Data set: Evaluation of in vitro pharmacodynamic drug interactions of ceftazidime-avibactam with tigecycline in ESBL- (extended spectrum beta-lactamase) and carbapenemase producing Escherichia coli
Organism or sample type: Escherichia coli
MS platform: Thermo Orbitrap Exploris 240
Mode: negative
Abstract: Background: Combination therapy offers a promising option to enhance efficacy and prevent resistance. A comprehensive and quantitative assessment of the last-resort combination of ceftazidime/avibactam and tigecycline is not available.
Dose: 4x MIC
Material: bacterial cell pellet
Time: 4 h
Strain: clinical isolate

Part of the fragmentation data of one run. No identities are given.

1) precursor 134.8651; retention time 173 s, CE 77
134.8657 (84)
106.0290 (2)
99.9260 (6)
92.0256 (100)
66.0098 (11)
65.0147 (23)
41.0146 (3)

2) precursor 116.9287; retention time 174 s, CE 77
116.9287 (100)
99.9260 (35)
59.0139 (4)

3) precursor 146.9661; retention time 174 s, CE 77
61.9885 (100)
45.9936 (4)

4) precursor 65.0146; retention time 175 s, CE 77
65.0146 (100)

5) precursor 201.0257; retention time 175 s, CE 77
195.4158 (9)
108.4159 (10)
82.4407 (9)
77.7226 (9)
72.3356 (10)
61.5914 (11)
59.0139 (100)
53.7864 (10)
51.9474 (10)

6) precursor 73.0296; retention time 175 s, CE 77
73.0296 (100)
56.5260 (2)

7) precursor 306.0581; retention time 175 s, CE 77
248.8714 (28)
159.3735 (26)
94.4162 (26)
61.9885 (100)
58.4872 (27)
56.9259 (26)

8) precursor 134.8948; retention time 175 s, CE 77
134.8947 (100)
99.9262 (13)
92.0256 (100)
66.0097 (6)
65.0145 (19)

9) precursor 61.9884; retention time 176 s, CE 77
61.9885 (100)
45.9935 (7)

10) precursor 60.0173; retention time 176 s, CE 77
60.0173 (100)

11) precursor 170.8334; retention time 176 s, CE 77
170.8330 (100)
134.9728 (35)
116.9042 (35)
82.9856 (34)

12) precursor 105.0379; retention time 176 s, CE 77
105.0379 (100)
51.0196 (48)
46.9771 (50)

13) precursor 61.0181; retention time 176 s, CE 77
61.0181 (100)

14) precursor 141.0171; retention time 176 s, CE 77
59.0139 (100)

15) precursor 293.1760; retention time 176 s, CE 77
274.8807 (7)
236.1342 (5)
236.1057 (56)
221.1821 (4)
221.1547 (100)
220.1470 (47)
193.1611 (4)
192.1160 (7)
127.8730 (3)
71.0139 (6)

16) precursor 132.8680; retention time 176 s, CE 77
132.8680 (100)
65.0141 (3)
50.9505 (2)

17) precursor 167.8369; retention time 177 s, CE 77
167.8366 (10)
165.7870 (11)
132.8680 (100)
122.2699 (10)
93.6313 (11)

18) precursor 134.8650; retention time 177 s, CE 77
134.8656 (100)
99.9257 (6)
92.0257 (16)
66.0099 (2)
65.0146 (4)

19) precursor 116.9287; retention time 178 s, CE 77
116.9288 (100)
99.9258 (38)
71.0505 (5)

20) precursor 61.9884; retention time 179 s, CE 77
61.9885 (100)
45.9935 (7)

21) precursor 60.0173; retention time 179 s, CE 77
60.0173 (100)

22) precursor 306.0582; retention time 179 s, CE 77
269.4533 (46)
112.1958 (38)
95.6782 (52)
93.4698 (42)
77.6912 (41)
61.9885 (100)

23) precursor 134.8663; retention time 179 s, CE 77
134.8657 (100)
99.9258 (5)
99.1390 (2)
93.8603 (2)
92.0258 (8)

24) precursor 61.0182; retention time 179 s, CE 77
61.0182 (100)

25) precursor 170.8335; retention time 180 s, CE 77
170.8337 (100)
54.9132 (27)
41.9550 (27)
41.9295 (30)

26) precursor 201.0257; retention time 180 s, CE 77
176.4454 (12)
125.0012 (11)
100.7543 (11)
98.7663 (11)
83.4598 (10)
81.8945 (11)
67.7688 (11)
59.0140 (100)
58.6132 (11)

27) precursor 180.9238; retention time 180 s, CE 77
91.0327 (18)
83.0253 (100)
63.9774 (17)
61.9701 (17)
46.9799 (15)
43.0627 (16)

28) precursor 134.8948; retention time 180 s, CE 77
134.8949 (100)
99.9262 (13)
92.0255 (15)
65.0148 (8)
41.0450 (5)

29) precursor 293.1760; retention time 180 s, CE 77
274.8824 (9)
236.1056 (54)
221.1549 (100)
220.1470 (48)
193.1598 (3)
192.1159 (8)
133.1211 (3)
103.0681 (2)
96.9606 (4)
71.0141 (3)

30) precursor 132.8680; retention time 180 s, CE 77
132.8681 (100)
125.7075 (2)
102.6499 (2)
86.8801 (2)
84.2303 (2)
79.2044 (2)
65.0146 (3)
56.4037 (2)
48.8898 (2)
44.7924 (2)

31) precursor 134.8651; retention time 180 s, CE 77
134.8656 (100)
99.9261 (6)
92.0255 (8)

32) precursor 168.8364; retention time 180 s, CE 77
168.8370 (100)
68.7897 (55)
51.4839 (59)

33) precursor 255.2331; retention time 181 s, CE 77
255.2332 (100)
70.7091 (1)

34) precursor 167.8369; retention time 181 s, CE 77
136.7604 (28)
132.8682 (100)
71.8267 (25)
63.9467 (25)
61.9592 (23)
56.4994 (22)
56.3554 (22)
41.8152 (22)

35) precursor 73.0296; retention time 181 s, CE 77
73.0296 (100)
56.5885 (2)

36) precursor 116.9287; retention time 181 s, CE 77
116.9287 (100)
99.9260 (31)
71.0506 (5)
59.0139 (4)

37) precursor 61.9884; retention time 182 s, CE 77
61.9885 (100)
45.9935 (7)

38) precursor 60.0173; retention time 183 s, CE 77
60.0173 (100)

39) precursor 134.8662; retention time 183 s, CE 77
134.8656 (100)
99.9259 (5)
92.0253 (3)

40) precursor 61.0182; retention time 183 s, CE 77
61.0181 (100)

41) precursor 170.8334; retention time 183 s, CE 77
170.8338 (100)
144.0573 (49)
105.0470 (29)
81.9247 (30)

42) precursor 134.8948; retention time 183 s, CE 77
134.8950 (100)
99.9259 (12)
92.0257 (12)
88.8789 (6)
67.9795 (6)
50.0141 (6)

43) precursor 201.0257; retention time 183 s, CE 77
158.9177 (10)
95.4878 (10)
77.1052 (9)
66.1652 (9)
59.0139 (100)
53.2627 (9)

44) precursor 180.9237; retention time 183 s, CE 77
180.9238 (16)
122.3578 (22)
90.7468 (16)
83.0252 (100)
56.9347 (16)

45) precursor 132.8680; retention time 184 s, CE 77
132.8681 (100)
81.8314 (2)
70.8498 (2)
51.4068 (2)
42.1350 (2)

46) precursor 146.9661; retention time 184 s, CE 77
61.9885 (100)
45.9936 (4)

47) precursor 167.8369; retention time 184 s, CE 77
167.8374 (17)
132.8683 (100)
129.4458 (15)
79.8606 (17)
65.2806 (17)
53.1314 (14)
46.2367 (17)

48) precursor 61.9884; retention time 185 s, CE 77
61.9885 (100)
45.9935 (7)

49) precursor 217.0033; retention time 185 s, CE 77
128.8322 (25)
127.1659 (19)
106.8903 (22)
59.0138 (100)

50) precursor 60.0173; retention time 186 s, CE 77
60.0173 (100)

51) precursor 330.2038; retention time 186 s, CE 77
330.2062 (67)
242.1858 (63)
155.1917 (58)
139.0517 (59)
130.0872 (100)
116.0717 (58)
76.0548 (60)

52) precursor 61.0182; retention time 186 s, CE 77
61.0182 (100)

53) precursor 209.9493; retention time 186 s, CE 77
209.9497 (12)
111.3890 (3)
91.3690 (3)
89.4240 (3)
83.5082 (3)
73.7845 (3)
61.9885 (100)
51.8945 (3)
49.2176 (3)

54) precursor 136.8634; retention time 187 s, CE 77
136.8631 (100)
64.9124 (7)

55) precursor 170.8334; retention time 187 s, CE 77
170.8341 (100)
95.0661 (76)
77.0251 (69)

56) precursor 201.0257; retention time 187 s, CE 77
67.1118 (12)
66.6333 (11)
59.0140 (100)
49.3016 (10)

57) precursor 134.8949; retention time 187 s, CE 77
134.8945 (100)
99.9259 (15)
92.0262 (8)
74.0258 (6)

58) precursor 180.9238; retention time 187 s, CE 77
83.0254 (100)
78.9159 (36)
69.1257 (30)
61.2493 (29)
58.6206 (31)
49.6364 (26)
43.9184 (29)

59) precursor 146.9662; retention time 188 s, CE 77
61.9885 (100)
45.9935 (4)

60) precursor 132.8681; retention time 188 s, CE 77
132.8681 (100)
90.5639 (3)
88.7561 (3)
80.0517 (3)
65.0146 (6)
59.3923 (2)
49.2583 (2)

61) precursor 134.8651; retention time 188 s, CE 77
134.8657 (100)
99.9260 (5)

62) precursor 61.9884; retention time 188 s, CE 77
61.9885 (100)
45.9935 (7)

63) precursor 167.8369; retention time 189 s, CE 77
167.8378 (15)
154.7040 (12)
132.8683 (100)
97.5144 (12)
52.4930 (13)
50.2904 (12)
41.8099 (12)

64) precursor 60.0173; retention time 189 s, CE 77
60.0173 (100)

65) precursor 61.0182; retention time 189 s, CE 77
61.0182 (100)

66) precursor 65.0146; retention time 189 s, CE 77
65.0146 (100)
55.3707 (2)

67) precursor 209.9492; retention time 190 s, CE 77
209.9492 (16)
61.9884 (100)

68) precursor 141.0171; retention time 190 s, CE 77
59.0139 (100)

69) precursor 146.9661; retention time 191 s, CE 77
61.9885 (100)
45.9935 (4)

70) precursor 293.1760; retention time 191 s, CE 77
236.1339 (5)
236.1057 (74)
221.1547 (100)
220.1714 (5)
220.1471 (50)
220.0186 (3)
193.1599 (6)
192.1153 (9)
180.8883 (3)
71.0141 (6)

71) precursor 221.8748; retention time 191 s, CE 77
159.8873 (70)
123.9023 (33)
61.9884 (100)
53.0447 (12)

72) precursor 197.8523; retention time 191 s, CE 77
61.9885 (100)
57.9919 (14)
57.9882 (11)
57.9057 (11)

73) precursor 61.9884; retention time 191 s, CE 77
61.9885 (100)
45.9935 (7)

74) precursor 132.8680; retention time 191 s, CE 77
132.8681 (100)
65.0147 (4)
47.8864 (2)

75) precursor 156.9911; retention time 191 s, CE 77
112.9229 (13)
77.4186 (14)
69.2766 (12)
59.0139 (100)

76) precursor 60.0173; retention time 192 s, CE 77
60.0173 (100)

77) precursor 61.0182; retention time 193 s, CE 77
61.0182 (100)

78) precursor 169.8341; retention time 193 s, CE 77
169.8344 (11)
134.8657 (100)
132.8686 (33)
83.0825 (12)

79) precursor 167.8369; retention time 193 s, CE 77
167.8374 (10)
149.4478 (8)
132.8682 (100)
75.5187 (6)

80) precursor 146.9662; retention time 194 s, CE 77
61.9885 (100)
45.9936 (4)

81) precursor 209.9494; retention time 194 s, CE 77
130.9991 (8)
82.4012 (9)
61.9884 (100)
53.3468 (8)
51.2761 (10)

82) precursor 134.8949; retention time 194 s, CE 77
134.8948 (100)
108.6631 (5)
99.9261 (13)
94.6694 (6)
79.8093 (5)

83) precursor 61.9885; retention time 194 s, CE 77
61.9885 (100)
45.9936 (7)

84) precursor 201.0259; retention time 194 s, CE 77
171.4750 (13)
120.2604 (14)
96.3278 (11)
90.1822 (12)
89.4617 (12)
59.0139 (100)
56.2105 (12)

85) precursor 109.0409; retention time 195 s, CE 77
109.0413 (81)
81.1401 (18)
67.0303 (100)
61.4856 (24)
50.2161 (16)

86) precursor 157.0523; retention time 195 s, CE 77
157.0529 (14)
130.0414 (18)
59.0140 (100)
48.0626 (9)

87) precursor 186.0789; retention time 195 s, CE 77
142.2829 (76)
96.1535 (75)
74.3270 (77)
68.8577 (89)
58.5706 (82)
53.1024 (81)
47.9972 (100)
45.7990 (75)
42.6509 (75)

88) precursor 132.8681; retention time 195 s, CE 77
132.8682 (100)
106.0406 (4)
81.1066 (2)
65.0147 (2)

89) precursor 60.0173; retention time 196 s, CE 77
60.0174 (100)
59.0142 (1)

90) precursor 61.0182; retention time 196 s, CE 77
61.0182 (100)

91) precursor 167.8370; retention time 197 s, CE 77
167.8372 (14)
142.2201 (6)
132.8681 (100)
82.6406 (7)
67.1324 (6)
62.5838 (6)
42.6893 (6)

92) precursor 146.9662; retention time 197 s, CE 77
61.9885 (100)
45.9936 (4)

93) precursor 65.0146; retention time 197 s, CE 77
65.0146 (100)
64.0069 (3)

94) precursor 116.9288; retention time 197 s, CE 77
116.9288 (100)
99.9261 (38)
71.0506 (8)

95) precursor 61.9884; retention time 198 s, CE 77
61.9885 (100)
45.9935 (6)

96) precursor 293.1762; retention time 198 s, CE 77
274.8828 (6)
236.1056 (61)
221.1549 (100)
220.1472 (47)
193.1613 (5)
192.1165 (6)
130.0886 (3)
96.9604 (3)
71.0141 (5)

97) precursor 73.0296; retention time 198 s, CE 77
73.0297 (100)
69.7182 (2)

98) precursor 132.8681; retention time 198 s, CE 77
132.8682 (100)
106.0414 (4)
65.0146 (6)

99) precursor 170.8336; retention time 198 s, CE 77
170.8345 (100)
144.8016 (47)
92.2062 (44)
48.1927 (46)

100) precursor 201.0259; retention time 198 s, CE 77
145.3070 (12)
109.9505 (13)
80.8152 (12)
59.0140 (100)
